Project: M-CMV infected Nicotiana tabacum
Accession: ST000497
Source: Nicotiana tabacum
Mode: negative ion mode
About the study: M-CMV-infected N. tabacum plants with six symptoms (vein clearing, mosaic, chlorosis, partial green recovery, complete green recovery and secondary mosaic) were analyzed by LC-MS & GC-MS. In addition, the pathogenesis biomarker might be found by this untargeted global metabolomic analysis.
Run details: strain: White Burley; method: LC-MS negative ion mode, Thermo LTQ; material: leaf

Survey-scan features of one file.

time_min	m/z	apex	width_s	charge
5.40	599.5	4.1e3	2	-
5.40	314.3	3.9e3	6	-
5.40	871.3	3.8e3	4	-
5.40	850.5	3.7e3	3	-
5.40	239.3	3.6e3	6	-
5.40	904.1	3.4e3	9	-
5.40	512.5	3.3e3	2	-
5.40	823.4	3.3e3	4	-
5.40	926.5	2.3e3	4	-
5.40	877.7	2.3e3	6	-
5.40	910.2	2.2e3	3	-
5.40	931.9	1.9e3	5	-
5.40	478.7	1.9e3	3	-
5.40	695.9	1.8e3	6	-
5.40	623.7	1.5e3	3	-
5.41	351.3	5.3e3	4	-
5.41	886.6	4.6e3	3	-
5.41	587.6	4.0e3	2	-
5.41	415.4	3.9e3	5	-
5.41	815.3	3.4e3	3	-
5.41	768.7	3.1e3	4	1
5.41	585.5	2.9e3	2	-
5.41	787.7	2.7e3	4	-
5.41	640.4	2.1e3	6	-
5.41	705.9	2.0e3	12	-
5.41	972.0	1.9e3	6	-
5.41	376.3	1.7e3	8	-
5.41	364.6	1.1e3	4	-
5.42	888.0	3.2e3	5	1
5.42	94.0	3.1e3	5	-
5.42	280.4	2.6e3	3	-
5.42	671.6	2.3e3	5	-
5.42	567.8	2.3e3	14	-
5.42	497.6	2.1e3	4	-
5.42	543.6	1.3e3	3	-
5.42	467.5	1.3e3	6	-
5.42	435.5	1.2e3	3	-
5.42	655.6	4.3e3	3	-
5.42	778.7	4.2e3	7	-
5.42	472.7	4.2e3	3	-
5.42	398.5	2.5e3	2	-
5.42	465.1	2.2e3	5	-
5.42	675.8	1.8e3	4	-
5.42	611.5	1.7e3	5	-
5.42	368.3	1.4e3	5	-
5.42	548.5	9.7e2	2	-
5.43	793.5	3.4e3	4	-
5.43	276.5	2.7e3	3	-
5.43	527.5	2.7e3	4	-
5.43	286.3	2.3e3	2	-
5.43	699.7	2.2e3	13	-
5.43	829.4	2.0e3	7	-
5.43	721.8	1.6e3	4	-
5.43	705.1	1.4e3	4	-
5.43	891.6	1.2e3	5	-
5.43	733.7	1.1e3	2	-
5.43	796.8	8.8e2	3	-
5.44	836.3	4.6e3	18	-
5.44	884.3	3.9e3	11	-
5.44	641.8	2.7e3	9	-
5.44	728.7	2.5e3	5	-
5.44	310.5	2.2e3	2	-
5.44	641.3	2.1e3	4	-
5.44	827.8	2.0e3	4	-
5.44	594.7	2.0e3	2	-
5.44	690.2	2.0e3	2	-
5.44	730.9	1.7e3	2	-
5.44	188.2	1.4e3	9	-
5.44	412.6	1.2e3	4	-
5.44	498.5	9.1e2	3	-
5.44	669.5	5.6e3	5	-
5.44	876.6	4.1e3	6	-
5.44	415.2	3.0e3	10	-
5.44	681.6	2.8e3	4	-
5.44	425.4	2.4e3	6	-
5.44	361.4	2.2e3	19	-
5.44	610.3	1.9e3	7	-
5.44	626.7	1.1e3	7	-
5.44	723.5	9.6e2	5	-
5.45	334.5	4.9e3	23	-
5.45	294.4	2.6e3	15	-
5.46	566.8	3.6e3	20	-
5.46	379.4	3.0e3	4	-
5.46	871.4	2.9e3	5	-
5.46	917.8	1.8e3	3	-
5.46	534.9	1.6e3	3	-
5.46	337.4	1.4e3	4	-
5.46	624.1	1.4e3	3	-
5.46	765.4	1.4e3	3	-
5.46	609.8	1.3e3	4	-
5.46	511.5	3.8e3	3	-
5.46	596.6	2.5e3	9	-
5.46	336.5	2.5e3	5	-
5.46	672.7	2.2e3	13	-
5.46	890.0	2.0e3	5	-
5.46	864.9	9.3e2	5	-
5.46	531.8	8.6e2	2	-
5.47	106.1	5.0e3	3	-
5.47	659.1	4.9e3	3	-
5.47	392.2	4.7e3	6	-
